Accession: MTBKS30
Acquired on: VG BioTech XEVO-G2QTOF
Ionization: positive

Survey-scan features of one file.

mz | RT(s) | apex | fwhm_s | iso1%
792.315 | 299 | 2.9e2 | 1 | -
626.286 | 299 | 5.3e2 | 2 | -
387.669 | 299 | 4.2e2 | 1 | 36
405.277 | 299 | 6.4e2 | 1 | -
365.140 | 299 | 5.3e2 | 2 | 29
379.155 | 299 | 3.3e2 | 1 | -
425.261 | 299 | 3.0e2 | 1 | -
345.242 | 299 | 5.3e2 | 3 | 27
551.230 | 299 | 4.9e2 | 2 | -
405.273 | 299 | 5.8e2 | 2 | -
553.253 | 299 | 5.1e2 | 1 | -
536.249 | 299 | 5.0e2 | 1 | 38
309.219 | 299 | 4.8e2 | 2 | -
459.305 | 299 | 5.0e2 | 1 | -
812.325 | 300 | 4.6e2 | 1 | -
453.258 | 300 | 3.6e2 | 0 | -
755.328 | 300 | 3.1e2 | 1 | -
792.323 | 300 | 3.9e2 | 1 | -
437.268 | 300 | 6.3e2 | 1 | 27
205.072 | 300 | 3.5e2 | 1 | -
169.978 | 300 | 3.1e2 | 1 | -
754.341 | 300 | 7.3e2 | 1 | -
441.307 | 300 | 6.1e2 | 1 | -
405.279 | 300 | 4.9e2 | 1 | -
327.243 | 300 | 3.8e2 | 1 | -
378.655 | 300 | 3.6e2 | 0 | -
553.247 | 300 | 6.0e2 | 2 | -
625.253 | 300 | 4.0e2 | 1 | -
606.277 | 300 | 7.1e2 | 1 | -
739.349 | 300 | 3.0e2 | 1 | -
567.234 | 300 | 5.0e2 | 1 | 28
812.335 | 300 | 3.9e2 | 0 | -
365.137 | 301 | 5.8e2 | 2 | 22
812.355 | 301 | 4.1e2 | 1 | -
625.275 | 301 | 3.9e2 | 1 | -
437.263 | 301 | 3.6e2 | 2 | -
536.237 | 301 | 6.0e2 | 3 | -
739.340 | 301 | 4.2e2 | 1 | -
365.145 | 301 | 3.9e2 | 1 | -
128.950 | 302 | 4.5e2 | 1 | -
405.281 | 302 | 3.5e2 | 1 | -
112.018 | 302 | 4.9e2 | 2 | -
608.292 | 302 | 3.3e2 | 1 | -
811.343 | 302 | 3.0e2 | 1 | -
186.955 | 303 | 3.6e2 | 3 | -
647.310 | 303 | 3.6e2 | 1 | -
171.148 | 303 | 4.1e2 | 4 | -
753.340 | 303 | 6.6e2 | 1 | -
810.345 | 303 | 3.5e2 | 1 | -
665.306 | 303 | 3.3e2 | 2 | -
739.334 | 304 | 4.6e2 | 1 | -
534.216 | 304 | 4.0e2 | 2 | -
739.358 | 305 | 5.4e2 | 1 | -
169.976 | 305 | 4.8e2 | 2 | -
130.969 | 305 | 3.7e2 | 0 | -
169.090 | 305 | 3.6e2 | 1 | -
551.244 | 305 | 2.8e2 | 2 | 48
739.349 | 305 | 5.9e2 | 1 | -
169.084 | 305 | 2.9e2 | 2 | -
186.957 | 306 | 4.2e2 | 5 | -
534.227 | 306 | 3.6e2 | 0 | -
112.018 | 306 | 4.7e2 | 2 | -
169.089 | 306 | 3.6e2 | 2 | -
551.225 | 307 | 3.2e2 | 0 | -
254.158 | 307 | 6.7e2 | 1 | -
237.126 | 307 | 4.5e2 | 3 | -
169.123 | 307 | 3.0e2 | 1 | -
254.155 | 307 | 7.1e2 | 3 | -
130.966 | 307 | 4.4e2 | 8 | -
110.020 | 307 | 4.0e2 | 4 | -
237.129 | 307 | 4.3e2 | 2 | -
128.951 | 308 | 5.1e2 | 3 | -
153.125 | 308 | 2.9e2 | 1 | -
158.000 | 308 | 3.2e2 | 1 | -
373.160 | 309 | 3.4e2 | 1 | -
677.277 | 309 | 3.4e2 | 1 | 30
365.144 | 310 | 3.3e2 | 2 | -
572.267 | 311 | 5.9e2 | 2 | -
128.953 | 312 | 3.6e2 | 2 | -
110.021 | 313 | 4.1e2 | 3 | -
442.263 | 314 | 3.2e2 | 2 | -
265.156 | 314 | 4.8e2 | 1 | -
1215.582 | 314 | 3.7e2 | 1 | 68
469.256 | 314 | 3.3e2 | 2 | -
593.289 | 314 | 3.2e2 | 1 | 38
170.091 | 314 | 5.6e2 | 4 | -
123.080 | 314 | 7.0e2 | 1 | -
1216.566 | 314 | 3.1e2 | 1 | 56
323.617 | 314 | 3.2e2 | 1 | -
1215.556 | 314 | 3.8e2 | 1 | -
169.976 | 314 | 3.8e2 | 2 | -
125.058 | 314 | 3.0e2 | 1 | -
543.238 | 315 | 3.2e2 | 1 | -
295.643 | 315 | 3.1e2 | 1 | -
278.128 | 315 | 3.1e2 | 1 | -
404.191 | 315 | 7.0e2 | 4 | 14
302.185 | 315 | 4.6e2 | 2 | -
425.200 | 315 | 3.1e2 | 1 | -
277.632 | 315 | 5.6e2 | 3 | -
128.951 | 315 | 4.3e2 | 3 | -
1112.563 | 315 | 3.6e2 | 1 | -
125.060 | 315 | 2.8e2 | 2 | -
776.329 | 315 | 6.8e2 | 1 | -
778.359 | 316 | 2.9e2 | 2 | -
777.369 | 316 | 2.8e2 | 1 | -
361.658 | 316 | 4.7e2 | 1 | 58
592.266 | 316 | 4.6e2 | 1 | 35
295.631 | 317 | 6.2e2 | 2 | 29
170.089 | 317 | 4.6e2 | 3 | -
308.090 | 317 | 3.9e2 | 1 | -
591.248 | 317 | 3.3e2 | 1 | -
155.106 | 317 | 3.4e2 | 3 | -
371.665 | 317 | 5.1e2 | 2 | -
416.630 | 317 | 2.9e2 | 2 | -
356.669 | 317 | 4.0e2 | 1 | -
388.674 | 317 | 5.7e2 | 2 | -
348.669 | 317 | 4.9e2 | 2 | -
415.632 | 317 | 4.2e2 | 2 | -
115.075 | 317 | 3.9e2 | 3 | -
371.659 | 317 | 3.3e2 | 1 | -
372.165 | 317 | 3.0e2 | 1 | -
295.627 | 318 | 4.8e2 | 1 | -
406.127 | 318 | 3.3e2 | 2 | -
380.166 | 318 | 4.8e2 | 1 | -
155.107 | 319 | 3.1e2 | 2 | -
609.260 | 319 | 5.3e2 | 1 | -
777.349 | 319 | 4.0e2 | 1 | -
451.242 | 320 | 2.9e2 | 1 | -
567.226 | 320 | 7.4e2 | 2 | -
283.170 | 320 | 6.2e2 | 2 | -
608.258 | 320 | 5.3e2 | 1 | -
381.141 | 320 | 3.3e2 | 2 | -
795.340 | 321 | 6.2e2 | 1 | -
567.233 | 321 | 7.3e2 | 1 | -
251.071 | 321 | 3.6e2 | 1 | -
128.950 | 321 | 3.9e2 | 1 | -
565.212 | 321 | 3.7e2 | 2 | -
720.344 | 322 | 4.2e2 | 1 | -
608.280 | 322 | 4.4e2 | 1 | -
343.151 | 322 | 3.4e2 | 1 | -
720.333 | 322 | 7.0e2 | 1 | -
342.654 | 322 | 4.6e2 | 3 | 62
552.243 | 322 | 7.0e2 | 2 | -
155.105 | 322 | 3.5e2 | 4 | -
283.173 | 322 | 3.2e2 | 1 | -
547.204 | 322 | 3.0e2 | 1 | -
720.319 | 322 | 6.8e2 | 1 | 36
533.240 | 322 | 2.8e2 | 1 | -
351.158 | 323 | 3.5e2 | 2 | -
795.360 | 323 | 3.4e2 | 1 | -
170.091 | 323 | 4.7e2 | 1 | -
153.127 | 323 | 2.9e2 | 3 | -
158.003 | 323 | 3.0e2 | 1 | -
552.250 | 323 | 4.1e2 | 1 | -
112.020 | 323 | 3.9e2 | 1 | -
123.084 | 323 | 2.9e2 | 1 | -
576.304 | 323 | 3.7e2 | 4 | -
442.265 | 323 | 3.5e2 | 1 | -
123.079 | 324 | 4.6e2 | 2 | -
720.325 | 324 | 4.1e2 | 1 | -
590.291 | 324 | 2.9e2 | 2 | -
767.401 | 324 | 7.3e2 | 1 | -
463.196 | 324 | 4.2e2 | 1 | -
719.313 | 324 | 4.1e2 | 1 | -
567.243 | 324 | 2.8e2 | 1 | -
405.274 | 325 | 3.4e2 | 0 | -
794.364 | 325 | 4.3e2 | 1 | -
610.299 | 325 | 4.0e2 | 1 | 58
558.306 | 325 | 4.9e2 | 1 | -
610.310 | 325 | 4.0e2 | 1 | -
583.232 | 325 | 2.9e2 | 1 | -
592.288 | 325 | 3.2e2 | 1 | -
559.298 | 325 | 3.2e2 | 1 | -
619.281 | 325 | 4.0e2 | 2 | -
158.003 | 325 | 2.9e2 | 1 | -
769.392 | 325 | 3.0e2 | 1 | -
805.323 | 325 | 2.8e2 | 1 | -
708.385 | 326 | 3.4e2 | 2 | -
785.410 | 326 | 5.7e2 | 1 | -
708.366 | 326 | 5.6e2 | 2 | -
422.198 | 326 | 4.6e2 | 2 | 18
785.426 | 326 | 3.9e2 | 2 | -
405.285 | 326 | 2.9e2 | 1 | -
424.300 | 326 | 3.2e2 | 1 | -
610.306 | 326 | 4.1e2 | 1 | -
485.255 | 326 | 3.6e2 | 2 | -
405.278 | 326 | 3.3e2 | 3 | -
130.969 | 327 | 3.0e2 | 1 | -
738.352 | 327 | 5.2e2 | 1 | -
796.381 | 327 | 6.4e2 | 1 | 65
707.358 | 327 | 5.4e2 | 1 | -
442.315 | 327 | 3.0e2 | 1 | -
608.272 | 327 | 2.9e2 | 1 | -
459.159 | 327 | 6.8e2 | 1 | -
128.950 | 327 | 3.5e2 | 4 | -
112.018 | 327 | 6.2e2 | 9 | -
459.164 | 327 | 5.2e2 | 1 | -
130.966 | 327 | 3.6e2 | 7 | -
155.106 | 328 | 4.2e2 | 2 | -
442.297 | 328 | 3.4e2 | 1 | -
